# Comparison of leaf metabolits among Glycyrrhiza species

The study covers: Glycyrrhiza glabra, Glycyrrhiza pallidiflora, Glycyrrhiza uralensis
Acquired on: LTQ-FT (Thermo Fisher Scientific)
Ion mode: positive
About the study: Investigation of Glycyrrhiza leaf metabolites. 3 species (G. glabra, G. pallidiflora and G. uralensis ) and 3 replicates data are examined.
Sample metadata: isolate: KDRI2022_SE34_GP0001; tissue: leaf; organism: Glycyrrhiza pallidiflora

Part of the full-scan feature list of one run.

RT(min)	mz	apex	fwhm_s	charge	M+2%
34.17	476.249	3.4e4	9	-	-
34.17	453.118	2.8e4	14	-	-
34.17	561.158	2.7e4	9	-	-
34.17	823.240	1.9e4	6	-	-
34.17	347.099	1.9e4	10	-	-
34.20	451.157	5.2e4	4	-	-
34.20	435.129	3.1e4	7	-	-
34.20	521.170	2.3e4	9	-	-
34.20	459.133	2.2e4	18	-	-
34.20	1041.334	2.1e4	9	-	-
34.20	911.272	2.0e4	11	-	-
34.20	266.565	2.0e4	6	-	-
34.20	1103.563	1.9e4	6	-	-
34.22	446.202	7.7e4	6	-	-
34.22	693.192	5.1e4	23	-	-
34.22	555.111	5.0e4	9	-	-
34.22	1121.575	3.4e4	9	-	-
34.22	475.113	2.7e4	25	-	-
34.22	481.130	2.6e4	20	-	-
34.25	451.158	8.9e4	6	-	-
34.25	933.267	8.5e4	7	1	-
34.25	521.260	4.3e4	14	-	-
34.25	281.564	2.0e4	4	-	-
34.25	452.213	1.9e4	7	-	-
34.25	503.249	1.9e4	16	-	-
34.27	1007.341	9.8e4	7	1	-
34.27	665.386	8.8e4	10	1	-
34.27	543.242	7.2e4	14	-	-
34.27	453.173	4.4e4	7	1	-
34.27	808.267	4.0e4	7	1	-
34.32	281.564	8.3e4	9	-	-
34.32	281.573	4.6e4	9	-	-
34.32	1125.273	4.5e4	7	1	-
34.32	538.286	3.7e4	17	-	-
34.32	315.086	3.5e4	6	-	-
34.32	352.122	2.9e4	7	-	-
34.34	1171.416	3.2e4	10	-	-
34.34	810.902	2.9e4	38	-	-
34.34	1063.234	2.9e4	6	-	-
34.34	381.036	2.2e4	16	-	-
34.34	239.555	1.8e4	9	-	-
34.34	543.223	1.8e4	12	-	-
34.37	479.103	7.3e4	9	1	-
34.37	621.203	2.9e4	9	-	-
34.37	501.084	2.0e4	9	-	-
34.39	540.244	2.8e4	7	-	-
34.41	449.108	7.6e4	9	-	-
34.41	1037.351	6.4e4	8	1	-
34.41	764.314	5.5e4	9	1	-
34.41	769.269	5.2e4	8	1	-
34.41	885.380	3.6e4	8	-	-
34.41	817.221	3.2e4	8	1	-
34.44	729.276	4.7e4	11	1	-
34.44	808.267	4.7e4	8	-	-
34.44	377.042	4.5e4	9	-	-
34.44	633.346	3.8e4	8	-	-
34.46	813.223	4.3e4	9	1	-
34.46	309.999	4.0e4	11	-	-
34.46	847.231	1.8e4	8	-	-
34.49	631.331	2.1e4	8	-	-
34.49	451.124	2.0e4	8	-	-
34.49	490.229	1.9e4	11	-	-
34.52	1007.341	7.5e4	11	1	25
34.52	309.998	5.4e4	24	-	-
34.52	473.202	2.9e4	13	-	-
34.52	533.223	2.7e4	9	-	-
34.55	609.348	4.3e4	12	-	-
34.55	765.280	3.0e4	7	-	-
34.55	1217.413	2.9e4	8	1	-
34.57	429.173	7.4e4	8	-	-
34.57	424.218	7.3e4	9	-	-
34.57	555.205	2.4e4	15	-	-
34.61	380.032	7.8e4	22	-	-
34.61	665.282	7.0e4	19	-	-
34.61	577.133	4.0e4	9	-	-
34.61	389.181	2.5e4	8	-	-
34.65	684.219	8.2e4	10	1	-
34.65	684.239	6.9e4	10	-	-
34.65	689.174	6.8e4	10	-	-
34.65	647.159	5.3e4	10	-	-
34.65	419.170	4.5e4	9	-	-
34.65	667.194	4.3e4	12	-	-
34.65	689.194	4.2e4	12	-	-
34.65	271.188	2.7e4	37	-	-
34.65	443.155	2.6e4	22	-	-
34.65	465.137	2.4e4	17	-	-
34.65	975.517	2.4e4	10	-	-
34.65	771.402	2.1e4	15	-	-
34.69	519.208	8.2e4	11	-	-
34.69	461.236	3.5e4	12	-	-
34.69	460.182	2.3e4	15	-	-
34.74	479.155	7.7e4	9	-	-
34.74	536.234	5.5e4	9	-	-
34.74	660.250	3.7e4	9	-	-
34.74	665.206	3.6e4	9	-	-
34.74	236.184	2.2e4	42	-	-
34.74	469.354	1.9e4	31	-	-
34.77	496.182	7.2e4	9	-	-
34.77	633.346	2.9e4	17	-	-
34.77	912.351	2.8e4	14	-	-
34.77	685.239	2.6e4	17	-	-
34.77	611.340	1.9e4	14	-	-
34.77	496.165	1.8e4	10	-	-
34.80	376.029	6.6e4	1610	-	-
34.80	308.001	6.1e4	22	-	-
34.80	629.315	5.6e4	7	-	-
34.80	309.998	5.5e4	30	-	-
34.80	607.333	5.0e4	12	-	-
34.80	707.217	3.9e4	12	-	-
34.80	702.261	3.5e4	13	1	-
34.80	624.360	2.6e4	9	-	-
34.80	917.307	2.5e4	14	-	-
34.80	1023.266	1.9e4	5	-	-
34.84	659.195	8.8e4	9	1	-
34.84	654.240	7.2e4	7	1	-
34.84	235.177	7.1e4	81	-	-
34.84	626.303	5.7e4	8	1	-
34.84	631.258	4.4e4	7	-	-
34.84	481.205	3.2e4	10	-	-
34.84	311.995	2.2e4	31	-	-
34.86	655.188	9.7e4	8	1	-
34.86	1353.633	5.7e4	8	1	-
34.86	476.250	5.1e4	11	-	-
34.86	416.174	2.7e4	7	-	-
34.86	768.402	2.6e4	8	-	-
34.86	610.212	2.4e4	16	-	-
34.86	521.332	2.0e4	6	-	-
34.89	380.032	8.0e4	16	1	-
34.89	971.487	7.3e4	6	1	-
34.89	497.200	2.3e4	9	-	-
34.89	612.209	2.0e4	51	-	-
34.91	585.158	1.0e5	8	1	-
34.91	281.588	4.7e4	7	-	-
34.91	281.582	3.6e4	7	-	-
34.91	850.314	2.6e4	7	-	-
34.91	281.591	2.2e4	7	-	-
34.91	492.244	1.9e4	17	-	-
34.93	786.247	5.4e4	6	-	-
34.93	816.282	2.2e4	10	-	-
34.95	624.229	5.6e4	8	-	-
34.95	267.549	3.5e4	7	-	-
34.95	1119.560	3.2e4	10	1	-
34.95	267.555	3.2e4	6	-	-
34.95	557.257	2.6e4	9	-	-
34.95	623.327	2.1e4	8	-	-
34.95	557.070	2.1e4	6	-	-
34.95	267.553	2.0e4	6	-	-
34.95	589.322	1.8e4	13	-	-
34.98	478.265	9.5e4	8	-	-
34.98	483.221	8.4e4	9	-	-
34.98	479.189	5.3e4	7	-	-
34.98	607.203	4.3e4	9	-	-
34.98	629.185	3.4e4	7	-	-
34.98	474.234	3.2e4	9	-	-
34.98	457.193	2.3e4	11	-	-
35.00	551.176	2.9e4	9	-	-
35.00	461.224	2.8e4	8	-	-
35.00	416.174	2.4e4	8	-	-
35.00	461.233	2.3e4	14	-	-
35.03	658.329	7.3e4	7	-	-
35.03	900.482	6.7e4	7	1	-
35.03	463.124	6.4e4	7	-	-
35.03	609.349	5.1e4	10	-	-
35.06	905.437	4.4e4	7	-	-
35.06	431.229	4.3e4	10	-	-
35.06	295.102	4.2e4	11	-	-
35.06	549.140	3.7e4	9	-	-
35.06	220.125	2.5e4	9	-	-
35.09	445.200	8.9e4	9	-	-
35.09	1031.498	8.1e4	9	1	-
35.09	580.333	6.5e4	8	-	-
35.09	445.212	6.0e4	11	-	-
35.09	916.477	6.0e4	9	-	-
35.09	377.042	5.3e4	28	-	-
35.09	423.210	3.7e4	8	-	-
35.09	220.127	2.4e4	8	-	-
35.09	625.276	2.3e4	18	-	-
35.09	1119.727	1.8e4	42	-	-
35.13	1237.622	4.9e4	9	-	-
35.13	465.103	4.4e4	9	-	-
35.13	1007.274	3.1e4	11	1	-
35.13	1022.026	2.6e4	10	-	-
35.13	1029.323	2.4e4	7	-	-
35.13	1007.314	2.2e4	8	1	-
35.16	1037.351	1.0e5	11	1	-
35.16	419.097	6.8e4	8	-	-
35.19	308.001	7.5e4	13	-	-
35.19	583.180	6.7e4	8	-	-
35.19	605.185	4.6e4	10	-	-
35.19	565.097	4.1e4	7	-	-
35.19	607.333	4.1e4	7	-	-
35.19	523.348	2.3e4	5	-	-
35.19	439.230	2.2e4	17	-	-
35.19	627.244	2.2e4	8	-	-
35.19	236.184	2.2e4	8	-	-
35.19	291.601	2.0e4	6	-	-
35.21	424.161	4.0e4	8	-	-
35.21	824.335	3.5e4	5	-	-
35.21	469.354	2.4e4	18	-	-
35.24	429.116	6.2e4	5	-	-
35.27	460.225	9.8e4	4	-	-
35.27	587.304	5.5e4	11	-	-
35.27	815.277	4.9e4	12	-	-
35.27	556.239	3.8e4	6	-	-
35.27	582.349	3.4e4	11	-	-
35.27	855.270	2.6e4	20	-	-
35.27	447.092	2.3e4	30	-	-
35.27	1057.414	1.8e4	6	-	-
35.29	1057.486	1.0e5	7	1	-
35.29	970.488	9.5e4	5	-	-
35.29	494.244	7.0e4	7	1	-
35.29	499.198	4.1e4	7	-	-
35.29	229.607	3.5e4	6	-	-
35.29	850.314	2.8e4	21	-	-
35.29	409.207	2.6e4	6	-	-
35.32	493.135	2.9e4	6	-	-
35.34	229.608	6.7e4	7	-	-
35.34	229.611	6.0e4	10	-	-
35.34	466.265	4.7e4	7	-	-
35.34	916.476	4.5e4	7	-	-
35.34	380.022	2.3e4	323	-	-
35.34	479.104	2.0e4	6	-	-
35.34	667.298	1.9e4	6	-	-
35.37	481.189	5.9e4	7	-	-
35.37	481.199	5.9e4	7	-	-
35.37	309.998	5.7e4	18	-	-
35.37	751.280	5.5e4	13	1	-
35.37	535.109	4.6e4	7	-	-
35.37	917.439	4.6e4	7	-	-
35.37	439.231	3.4e4	12	-	-
35.37	584.211	2.8e4	7	-	-
35.37	973.501	2.8e4	7	-	-
35.37	567.208	2.7e4	7	-	-
35.37	476.234	2.5e4	7	-	-
35.37	625.343	2.5e4	15	-	-
35.37	229.613	2.3e4	7	-	-
35.37	1019.305	1.9e4	6	-	-
35.39	445.205	8.7e4	9	-	-
35.39	537.194	7.1e4	7	-	-
35.39	697.268	5.0e4	6	-	-
35.39	491.119	4.8e4	13	-	-
35.39	440.236	3.5e4	9	-	-
35.39	434.275	2.4e4	9	-	-
35.41	612.229	3.3e4	7	-	-
35.41	559.273	2.9e4	13	-	-
35.44	824.335	4.7e4	7	-	-
35.44	627.244	3.6e4	6	-	-
35.44	622.344	2.8e4	50	-	-
35.44	563.140	2.5e4	13	-	-
35.44	693.417	2.0e4	17	-	-
35.46	829.290	3.5e4	9	-	-
35.46	521.332	2.8e4	10	-	-
35.46	504.281	2.7e4	10	-	-
35.46	537.291	2.4e4	12	-	-
35.46	418.207	2.2e4	6	-	-
35.46	779.404	2.2e4	11	-	-
35.46	607.203	2.1e4	8	-	-
35.49	235.181	7.4e4	6	-	-
35.49	757.423	6.1e4	8	-	-
35.49	861.283	4.4e4	8	-	-
35.49	270.097	3.4e4	9	-	-
35.49	702.261	3.2e4	6	-	-
35.49	525.304	2.6e4	11	-	-
35.49	507.353	1.9e4	23	-	-
35.49	487.199	1.8e4	7	-	-
35.49	675.227	1.8e4	6	-	-
35.51	465.233	9.2e4	7	-	-
35.51	795.146	8.7e4	13	-	-
35.51	524.108	8.5e4	10	2	-
35.51	436.218	6.0e4	13	-	-
35.51	522.161	5.8e4	11	-	-
35.51	275.053	5.2e4	11	-	-
35.51	543.082	4.7e4	17	-	-
35.51	398.076	4.0e4	11	-	-
35.51	819.237	3.7e4	11	-	-
35.51	482.244	2.6e4	7	-	-
35.51	774.225	2.3e4	10	-	-
35.51	1091.566	2.2e4	8	-	-
35.51	795.103	2.2e4	11	-	-
35.54	527.247	8.8e4	8	-	-
35.54	522.291	8.5e4	8	-	-
35.54	779.181	7.3e4	10	1	-
35.54	441.173	6.3e4	7	-	-
35.54	1047.210	4.9e4	11	1	-
35.54	650.139	4.2e4	11	-	-
35.54	1031.246	3.9e4	10	-	-
35.54	527.098	3.4e4	11	-	-
35.54	449.109	2.9e4	11	-	-
35.54	549.098	2.6e4	13	-	-
35.57	377.042	6.0e4	11	-	-
35.57	445.113	3.9e4	7	-	-
35.57	270.097	3.9e4	5	-	-
35.57	527.108	2.9e4	11	-	-
35.57	441.246	2.7e4	7	-	-
35.60	549.124	8.6e4	7	-	-
35.60	440.236	8.3e4	8	-	-
35.60	380.032	8.2e4	47	-	-
35.60	535.145	7.2e4	7	-	-
35.60	609.184	4.3e4	7	-	-
35.60	697.236	3.9e4	8	1	-
35.60	445.191	3.7e4	8	-	-
35.60	692.282	2.8e4	7	-	-
35.60	733.269	2.5e4	17	-	-
35.60	1119.727	2.4e4	30	-	-
35.60	862.417	2.0e4	6	-	-
35.63	459.209	8.7e4	8	-	-
35.63	447.221	5.5e4	14	-	-
35.63	378.025	5.4e4	597	-	-
35.63	627.299	4.5e4	29	-	-
35.63	379.039	3.8e4	14	-	-
35.63	645.274	2.7e4	6	-	-
35.63	1041.361	2.3e4	6	-	-
35.63	898.467	2.2e4	6	-	-
35.63	307.994	2.1e4	183	-	-
35.63	445.212	1.9e4	8	-	-
35.65	671.422	9.5e4	8	1	-
35.65	441.173	8.2e4	11	-	-
35.65	459.217	6.9e4	8	-	-
35.65	481.189	4.2e4	10	1	-
35.65	419.191	3.3e4	15	-	-
35.65	481.199	2.7e4	8	-	-
35.68	535.109	2.3e4	11	-	-
35.70	631.331	5.8e4	8	-	-
35.70	915.291	4.1e4	9	-	-
35.70	665.282	4.1e4	9	-	-
35.70	910.336	3.6e4	9	-	-
35.70	517.265	2.6e4	6	-	-
35.73	421.149	5.2e4	8	-	-
35.73	697.336	4.6e4	11	2	-
35.73	433.113	3.2e4	5	-	-
35.73	626.375	2.8e4	10	-	-
35.73	967.346	2.7e4	6	-	-
35.73	473.202	2.4e4	6	-	-
35.73	612.209	2.0e4	62	-	-
35.73	236.184	1.9e4	40	-	-
35.75	641.257	7.0e4	8	-	-
35.75	636.302	6.5e4	8	1	-
35.75	308.001	6.5e4	13	-	-
35.75	543.223	3.3e4	8	-	-
35.75	771.402	3.0e4	6	1	-
35.75	363.159	2.4e4	6	-	-
35.75	591.338	2.3e4	8	-	-
35.75	559.273	2.2e4	10	-	-
35.75	541.299	2.0e4	23	-	-
35.78	547.145	9.7e4	8	1	23
35.78	431.133	7.2e4	6	-	-
35.78	777.389	5.1e4	13	1	-
35.78	557.330	2.5e4	14	-	-
35.78	438.176	2.0e4	8	-	-
35.78	547.125	2.0e4	6	-	-
35.81	563.176	7.5e4	8	-	-
35.81	772.434	4.7e4	16	1	-
35.81	431.121	3.3e4	8	-	-
35.81	755.369	2.9e4	13	1	-
35.81	755.393	2.7e4	17	-	-
35.81	995.355	2.3e4	10	-	-
35.84	503.249	8.8e4	9	1	-
35.84	520.276	7.6e4	9	-	-
35.84	309.998	5.8e4	40	-	-
35.84	457.207	5.2e4	8	-	-
35.84	432.137	4.6e4	9	-	-
35.84	607.333	4.5e4	11	-	-
35.84	1337.639	3.5e4	9	-	-
35.84	379.039	3.1e4	7	-	-
35.84	271.188	2.3e4	31	-	-
35.86	669.173	8.2e4	7	1	-
35.86	691.185	6.7e4	7	-	-
35.86	377.042	5.5e4	15	-	-
35.86	629.315	3.9e4	7	-	-
35.86	549.140	3.2e4	11	-	-
35.86	624.360	3.0e4	7	-	-
35.86	281.570	2.2e4	8	-	-
35.89	640.318	8.9e4	6	-	-
35.89	915.291	5.3e4	12	1	-
35.89	910.336	3.9e4	12	1	-
35.89	579.135	3.5e4	8	-	-
35.89	571.143	2.9e4	8	-	-
35.89	525.304	2.6e4	15	-	-
35.89	627.244	2.4e4	29	-	-
35.89	401.181	2.1e4	11	-	-
35.92	478.265	6.6e4	9	-	-
35.92	645.273	6.4e4	9	-	-
35.92	469.205	5.1e4	10	-	-
35.92	1105.550	4.2e4	12	1	-
35.92	992.416	3.1e4	10	-	-
35.92	515.213	2.9e4	19	-	-
35.92	549.104	2.3e4	9	-	-
35.97	1105.501	7.1e4	10	1	-
35.97	1127.563	3.9e4	12	-	-
35.97	491.102	2.0e4	12	-	-
36.01	1119.560	9.7e4	10	1	-
36.01	1249.622	7.0e4	12	1	-
36.01	311.995	2.1e4	54	-	-
36.06	757.384	8.9e4	9	-	-
36.06	380.032	7.8e4	28	-	-
36.06	774.450	7.5e4	9	1	-
36.06	757.408	7.0e4	9	-	-
36.06	437.124	2.5e4	17	-	-
36.06	779.364	2.2e4	14	-	-
36.06	441.174	2.2e4	7	-	-
